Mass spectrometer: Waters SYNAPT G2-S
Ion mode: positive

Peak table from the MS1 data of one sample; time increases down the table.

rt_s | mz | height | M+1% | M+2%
858 | 343.989 | 4.1e2 | - | -
859 | 342.013 | 1.0e3 | - | -
859 | 504.100 | 6.5e2 | - | -
859 | 505.097 | 4.1e2 | - | -
860 | 417.028 | 9.7e2 | - | -
860 | 400.978 | 9.1e2 | - | -
860 | 829.649 | 8.6e2 | - | -
860 | 387.093 | 5.4e2 | - | -
860 | 800.613 | 5.1e2 | - | -
860 | 328.958 | 4.3e2 | - | -
861 | 416.031 | 1.0e3 | - | -
861 | 324.982 | 8.0e2 | - | -
861 | 343.010 | 7.4e2 | - | -
861 | 813.624 | 6.9e2 | - | -
861 | 775.607 | 5.9e2 | - | -
861 | 296.128 | 5.8e2 | - | -
861 | 835.740 | 5.3e2 | - | -
861 | 248.057 | 4.7e2 | - | -
861 | 319.127 | 4.1e2 | - | -
862 | 691.590 | 8.5e2 | - | -
862 | 538.159 | 8.1e2 | - | -
862 | 431.081 | 5.6e2 | - | -
862 | 395.161 | 4.9e2 | - | -
863 | 782.702 | 1.0e3 | - | -
863 | 827.640 | 9.0e2 | - | -
863 | 430.083 | 8.9e2 | - | -
863 | 766.680 | 8.6e2 | - | -
863 | 803.646 | 8.1e2 | - | -
863 | 118.064 | 6.5e2 | - | -
863 | 785.652 | 6.1e2 | - | -
863 | 797.649 | 5.6e2 | - | -
863 | 267.995 | 4.3e2 | - | -
863 | 819.709 | 4.1e2 | - | -
863 | 842.695 | 4.1e2 | - | -
864 | 509.449 | 4.6e2 | - | -
864 | 659.584 | 4.1e2 | - | -
865 | 792.695 | 1.0e3 | 35 | -
865 | 836.750 | 7.0e2 | - | -
865 | 668.609 | 6.4e2 | - | -
865 | 831.677 | 5.6e2 | - | -
865 | 787.609 | 5.4e2 | - | -
865 | 814.629 | 4.6e2 | - | -
865 | 771.636 | 4.2e2 | - | -
866 | 817.641 | 1.0e3 | - | -
866 | 843.681 | 8.7e2 | - | -
866 | 813.680 | 8.0e2 | 80 | -
866 | 523.464 | 7.2e2 | - | -
866 | 223.060 | 5.9e2 | - | -
866 | 769.700 | 5.6e2 | - | -
866 | 830.665 | 4.5e2 | - | -
866 | 397.136 | 4.4e2 | - | -
866 | 317.041 | 4.1e2 | - | -
866 | 815.625 | 4.0e2 | - | -
867 | 780.695 | 8.5e2 | - | -
868 | 816.642 | 9.6e2 | - | -
868 | 268.974 | 9.3e2 | - | -
868 | 799.661 | 8.0e2 | - | -
868 | 847.746 | 5.8e2 | - | -
868 | 717.602 | 4.8e2 | - | -
868 | 263.096 | 4.7e2 | - | -
868 | 242.282 | 4.2e2 | - | -
868 | 251.097 | 4.2e2 | - | -
869 | 832.679 | 6.8e2 | - | -
869 | 489.048 | 6.4e2 | - | -
869 | 754.681 | 5.4e2 | - | -
869 | 828.643 | 4.5e2 | - | -
869 | 389.391 | 4.4e2 | - | -
870 | 801.623 | 8.7e2 | 75 | -
870 | 221.082 | 8.3e2 | - | -
870 | 371.095 | 6.9e2 | - | -
870 | 787.666 | 6.3e2 | - | -
871 | 818.712 | 5.9e2 | - | -
871 | 291.991 | 4.0e2 | - | -
873 | 818.659 | 1.1e3 | 51 | -
873 | 846.740 | 8.4e2 | - | -
873 | 801.671 | 8.1e2 | - | -
873 | 799.668 | 7.6e2 | - | -
873 | 793.662 | 5.3e2 | - | -
873 | 833.677 | 4.7e2 | - | -
873 | 664.449 | 4.6e2 | - | -
873 | 579.525 | 4.3e2 | - | -
873 | 792.701 | 4.0e2 | 80 | -
874 | 803.639 | 1.1e3 | 71 | -
874 | 353.130 | 5.2e2 | - | -
874 | 781.699 | 4.8e2 | - | -
874 | 815.596 | 4.8e2 | - | -
874 | 265.017 | 4.5e2 | - | -
874 | 490.048 | 4.3e2 | - | -
874 | 778.645 | 4.1e2 | - | -
875 | 830.658 | 1.1e3 | - | -
875 | 842.659 | 8.9e2 | - | -
875 | 839.699 | 8.5e2 | - | -
875 | 835.746 | 8.3e2 | - | -
875 | 577.510 | 6.1e2 | - | -
875 | 842.718 | 6.0e2 | - | -
875 | 832.725 | 5.0e2 | - | -
875 | 844.730 | 4.6e2 | - | -
875 | 337.231 | 4.4e2 | - | -
875 | 797.651 | 4.2e2 | - | -
875 | 212.234 | 4.1e2 | - | -
876 | 537.478 | 7.2e2 | - | -
876 | 667.580 | 7.0e2 | - | -
876 | 811.668 | 5.2e2 | - | -
876 | 354.280 | 5.0e2 | - | -
876 | 294.140 | 4.4e2 | - | -
877 | 789.623 | 1.0e3 | - | -
877 | 303.083 | 9.5e2 | - | -
877 | 825.682 | 9.0e2 | - | -
877 | 830.716 | 7.7e2 | - | -
877 | 816.701 | 7.1e2 | - | -
877 | 328.153 | 5.1e2 | - | -
877 | 241.177 | 5.0e2 | - | -
877 | 328.958 | 4.1e2 | - | -
878 | 813.684 | 9.2e2 | - | -
878 | 841.710 | 7.8e2 | - | -
878 | 800.670 | 5.4e2 | - | -
878 | 814.591 | 5.2e2 | - | -
878 | 788.671 | 4.6e2 | - | -
878 | 800.237 | 4.6e2 | - | -
878 | 389.106 | 4.6e2 | - | -
879 | 339.368 | 7.4e2 | - | -
879 | 283.044 | 7.1e2 | - | -
879 | 577.117 | 6.3e2 | - | -
879 | 795.720 | 6.3e2 | - | -
879 | 327.962 | 5.3e2 | - | -
879 | 332.304 | 4.9e2 | - | -
879 | 185.115 | 4.1e2 | - | -
880 | 276.101 | 7.8e2 | - | -
880 | 549.479 | 6.7e2 | - | -
880 | 343.987 | 5.1e2 | - | -
881 | 348.086 | 7.1e2 | - | -
881 | 523.592 | 6.8e2 | - | -
881 | 537.482 | 6.5e2 | - | -
881 | 658.501 | 6.2e2 | - | -
881 | 847.699 | 5.3e2 | - | -
881 | 804.648 | 4.9e2 | - | -
881 | 563.494 | 4.8e2 | - | -
881 | 373.136 | 4.8e2 | - | -
881 | 600.463 | 4.8e2 | - | -
881 | 267.119 | 4.6e2 | - | -
881 | 319.126 | 4.5e2 | - | -
882 | 841.717 | 6.9e2 | - | -
882 | 421.236 | 5.7e2 | - | -
882 | 388.117 | 5.7e2 | - | -
882 | 118.064 | 4.7e2 | - | -
882 | 470.131 | 4.1e2 | - | -
883 | 439.166 | 9.0e2 | - | -
883 | 794.702 | 7.0e2 | - | -
883 | 387.083 | 6.4e2 | - | -
883 | 399.244 | 6.3e2 | - | -
883 | 544.163 | 5.7e2 | - | -
883 | 603.525 | 5.0e2 | - | -
883 | 362.118 | 4.2e2 | - | -
884 | 332.182 | 6.9e2 | - | -
884 | 400.135 | 6.1e2 | - | -
884 | 366.405 | 5.2e2 | - | -
884 | 424.196 | 4.9e2 | - | -
885 | 346.304 | 4.1e2 | - | -
885 | 319.057 | 4.1e2 | - | -
886 | 796.729 | 1.1e3 | - | -
886 | 651.557 | 8.9e2 | 67 | -
886 | 843.727 | 8.4e2 | - | -
886 | 366.153 | 5.8e2 | - | -
886 | 765.633 | 5.4e2 | - | -
886 | 355.092 | 4.9e2 | - | -
886 | 520.131 | 4.5e2 | - | -
886 | 195.079 | 4.3e2 | - | -
886 | 419.117 | 4.2e2 | - | -
887 | 418.237 | 9.2e2 | - | -
887 | 253.043 | 4.1e2 | - | -
889 | 373.181 | 6.8e2 | - | -
889 | 618.339 | 4.9e2 | - | -
889 | 693.598 | 4.2e2 | - | -
890 | 808.728 | 8.7e2 | - | -
890 | 273.094 | 4.7e2 | - | -
891 | 578.652 | 7.9e2 | - | -
891 | 364.139 | 7.3e2 | - | -
891 | 279.101 | 6.3e2 | - | -
891 | 746.552 | 4.8e2 | - | -
891 | 847.689 | 4.6e2 | - | -
891 | 826.767 | 4.4e2 | - | -
891 | 331.095 | 4.0e2 | - | -
892 | 578.649 | 6.8e2 | - | -
893 | 371.100 | 8.9e2 | - | -
894 | 329.040 | 6.2e2 | - | -
894 | 225.121 | 5.7e2 | - | -
894 | 363.367 | 5.3e2 | - | -
894 | 291.066 | 5.0e2 | - | -
895 | 823.749 | 8.4e2 | - | -
895 | 276.104 | 8.0e2 | - | -
895 | 139.073 | 6.6e2 | - | -
895 | 161.024 | 5.4e2 | - | -
895 | 844.685 | 4.4e2 | - | -
895 | 170.079 | 4.2e2 | - | -
895 | 707.583 | 4.1e2 | - | -
896 | 305.060 | 7.9e2 | - | -
896 | 400.134 | 7.8e2 | - | -
896 | 263.096 | 6.2e2 | - | -
896 | 267.117 | 5.5e2 | - | -
896 | 347.070 | 5.3e2 | - | -
